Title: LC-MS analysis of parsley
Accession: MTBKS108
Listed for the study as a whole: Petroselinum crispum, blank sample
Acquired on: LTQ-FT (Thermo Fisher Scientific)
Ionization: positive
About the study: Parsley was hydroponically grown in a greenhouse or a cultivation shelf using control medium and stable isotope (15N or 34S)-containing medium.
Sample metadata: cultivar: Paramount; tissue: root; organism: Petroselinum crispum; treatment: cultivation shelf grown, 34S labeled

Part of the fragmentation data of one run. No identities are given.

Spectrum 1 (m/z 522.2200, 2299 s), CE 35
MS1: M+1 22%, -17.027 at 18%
163.0763|907, 181.1646|1749, 193.2109|716, 223.0365|592, 273.1027|1193, 274.1841|1783, 324.7982|568, 342.0329|2571, 342.9503|10000, 345.3462|1653, 486.2079|460, 503.2226|648, 504.3057|2191, 504.9620|756

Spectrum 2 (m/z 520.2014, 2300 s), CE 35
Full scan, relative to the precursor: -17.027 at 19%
161.0358|3501, 203.1125|1164, 237.1312|876, 323.1980|1273, 325.0490|1027, 340.7818|10000, 358.3051|471, 484.8187|1699, 501.4243|646, 502.4908|1859

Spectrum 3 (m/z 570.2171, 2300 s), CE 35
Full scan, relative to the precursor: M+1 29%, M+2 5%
218.9967|1118, 230.7682|566, 303.3034|684, 320.9809|626, 341.3953|545, 343.3890|1065, 355.1362|5063, 372.3474|1418, 373.1115|10000, 389.3149|712, 450.5045|1470, 465.4353|615, 469.7556|611, 482.8955|613, 489.2568|1598, 511.3889|1320, 512.3114|665, 524.5439|634, 526.3929|923, 537.5209|819, 551.2838|2114, 552.3586|3708

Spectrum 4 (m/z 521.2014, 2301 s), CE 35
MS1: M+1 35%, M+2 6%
153.0564|837, 161.0615|1652, 161.9618|709, 195.0260|720, 202.8587|638, 273.1174|10000, 297.1826|453, 315.1703|1666, 325.0859|453, 339.3156|911, 340.8645|3040, 341.9103|2196, 345.3664|3120, 358.7173|544, 381.2144|1091, 399.4209|423, 484.9622|1704, 486.0368|1334, 502.4332|876, 503.1694|4504, 504.3340|482

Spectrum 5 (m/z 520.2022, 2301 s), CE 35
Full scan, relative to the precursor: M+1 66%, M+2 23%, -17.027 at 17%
161.0498|5039, 202.9580|737, 237.2018|1198, 323.0143|1216, 324.9200|1345, 340.7917|10000, 455.0909|589, 485.0904|2605, 501.4844|776, 502.4382|1779

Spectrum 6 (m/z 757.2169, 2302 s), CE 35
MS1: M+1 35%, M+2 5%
286.0231|685, 301.1293|10000, 463.2297|8154, 595.3680|950, 625.2614|7944

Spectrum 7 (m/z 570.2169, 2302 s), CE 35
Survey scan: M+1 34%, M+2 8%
218.8225|1843, 231.1658|1484, 234.1123|622, 271.1512|2515, 309.2983|1104, 343.1550|683, 355.2364|4758, 372.9638|10000, 391.0189|872, 404.0017|955, 437.2667|1096, 470.9037|903, 511.7186|823, 514.8857|611, 524.5004|1515, 526.4482|632, 534.1706|940, 551.7688|5151, 552.4727|2062, 553.9826|632, 557.4383|600, 560.3952|812

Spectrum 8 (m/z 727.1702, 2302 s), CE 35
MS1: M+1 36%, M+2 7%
271.2087|503, 317.2229|10000, 359.1554|562, 433.2439|607, 479.1335|6958, 547.1801|875, 565.1967|2080, 595.1506|505

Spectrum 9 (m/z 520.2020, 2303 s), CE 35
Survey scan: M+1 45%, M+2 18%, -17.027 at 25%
161.0439|4167, 203.0610|1694, 237.0817|771, 322.3906|812, 323.1071|950, 324.9877|1423, 340.1117|616, 340.9573|10000, 391.1607|482, 484.9731|3452, 501.2026|447, 502.3763|2325

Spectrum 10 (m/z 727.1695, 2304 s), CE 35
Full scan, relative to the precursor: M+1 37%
271.1920|724, 317.1461|10000, 359.1453|463, 433.2940|748, 479.1978|6675, 547.2678|407, 565.2061|1869, 595.1881|481

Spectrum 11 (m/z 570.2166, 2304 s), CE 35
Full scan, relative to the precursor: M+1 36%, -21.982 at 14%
219.0043|1940, 231.0466|1262, 271.2099|2412, 311.0469|1235, 343.1473|1943, 355.1751|2683, 372.4456|797, 373.0978|10000, 381.2266|714, 389.1204|596, 408.1273|1196, 412.3045|1049, 438.1579|869, 491.8980|527, 511.3238|1555, 512.3680|721, 522.2399|1460, 534.2518|2089, 537.5256|1294, 551.2115|2239, 552.3151|6968, 560.6616|1038

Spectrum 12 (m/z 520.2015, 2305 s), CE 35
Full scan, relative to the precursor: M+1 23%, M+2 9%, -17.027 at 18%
160.9678|4084, 203.1030|1514, 237.1829|922, 323.1120|637, 324.8551|901, 340.2584|1466, 340.9682|10000, 484.9257|2307, 501.3624|622, 502.3143|2052
